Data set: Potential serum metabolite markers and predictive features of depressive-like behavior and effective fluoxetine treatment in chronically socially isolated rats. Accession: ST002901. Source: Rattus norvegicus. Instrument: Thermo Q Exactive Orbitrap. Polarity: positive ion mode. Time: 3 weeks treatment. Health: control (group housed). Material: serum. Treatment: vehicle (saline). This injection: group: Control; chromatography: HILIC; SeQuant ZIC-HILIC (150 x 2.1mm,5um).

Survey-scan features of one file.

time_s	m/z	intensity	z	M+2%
484	282.2783	1.6e5	-	-
484	460.2803	8.9e4	-	-
484	92.1101	7.4e4	-	-
484	139.0864	7.0e4	-	-
484	83.0860	3.6e4	-	-
484	208.0605	3.5e4	-	-
487	104.1068	1.1e6	-	-
487	573.3024	8.3e5	1	-
487	127.0864	3.8e5	-	-
487	174.1261	3.5e5	-	-
487	606.3688	2.1e5	-	-
487	440.2766	2.0e5	-	-
487	590.3286	2.0e5	-	-
487	155.1176	1.9e5	-	-
487	83.0514	1.8e5	-	-
487	184.9852	1.5e5	-	-
487	107.0603	4.0e4	-	-
490	818.6022	4.4e5	-	-
490	224.0113	3.3e5	-	-
490	104.0704	2.7e5	-	-
490	134.0962	2.0e5	-	-
490	180.9895	9.4e4	-	-
490	226.0116	8.2e4	-	-
490	79.0416	7.4e4	-	-
494	69.0447	1.3e6	-	-
494	792.5884	8.1e5	1	-
494	822.6348	2.9e5	-	-
497	822.5627	1.5e6	1	-
497	796.6190	1.2e6	1	-
497	852.6083	3.9e5	-	-
497	848.5752	1.6e5	-	-
501	800.6143	1.1e6	-	-
501	815.6308	5.6e5	-	-
501	770.5656	4.5e5	-	-
501	83.0683	1.8e5	-	-
504	104.1022	1.0e6	-	-
504	184.0728	4.6e5	-	-
504	184.0647	2.2e5	-	-
507	152.1073	1.6e6	-	-
507	748.5809	1.0e6	-	-
507	744.5879	9.6e5	-	-
507	522.2812	6.8e5	-	-
507	718.5720	6.8e5	-	-
507	524.2975	2.2e5	-	-
507	83.0804	9.1e4	-	-
511	60.0445	1.3e6	-	-
511	546.2815	1.1e6	1	-
511	842.5876	9.3e5	1	-
511	104.1007	9.0e5	-	-
511	143.1176	8.6e5	-	-
511	838.5565	5.2e5	-	-
511	796.5457	4.1e5	1	-
514	144.1016	1.5e6	-	-
514	858.5825	1.4e6	1	21
514	856.5670	1.3e6	1	-
514	840.5706	8.4e5	1	-
514	790.5560	7.7e5	-	-
514	205.1203	7.0e5	-	-
514	854.5510	5.2e5	1	-
514	130.1589	1.8e5	-	-
514	836.5404	1.6e5	-	-
514	884.5970	1.3e5	-	-
514	83.0400	1.1e5	-	-
517	828.5351	6.9e5	1	-
517	139.1127	6.3e5	-	-
517	87.0933	5.5e5	-	-
517	874.5766	5.1e5	1	-
517	870.5445	3.8e5	-	-
517	75.0309	3.4e5	-	-
517	872.5601	3.3e5	1	-
517	148.1329	2.2e5	-	-
517	66.0338	1.2e5	-	-
521	130.0972	1.2e6	-	-
521	83.0576	8.2e5	-	-
521	70.0651	2.6e5	-	-
524	372.2369	7.3e5	-	-
524	239.1020	4.9e5	-	-
524	69.0447	3.1e5	-	-
524	846.5459	2.9e5	1	-
524	102.1275	1.7e5	-	-
527	807.6341	1.4e6	1	-
527	132.1095	1.2e6	-	-
527	80.0493	4.3e5	-	-
527	200.1277	2.8e5	-	-
527	229.1542	2.4e5	-	-
527	111.0201	1.7e5	-	-
531	61.0398	1.6e6	-	-
531	783.6354	1.5e6	-	-
531	60.0446	1.2e6	-	-
531	173.1281	1.1e6	-	-
531	82.0650	1.1e6	-	-
531	827.6981	7.6e5	-	-
531	86.0989	7.2e5	-	-
531	91.1067	4.3e5	-	-
531	83.0568	3.8e5	-	-
531	273.0525	3.2e5	-	-
531	841.7135	2.2e5	-	-
531	114.0912	1.9e5	-	-
531	650.4374	1.8e5	-	-
531	115.0741	1.6e5	-	-
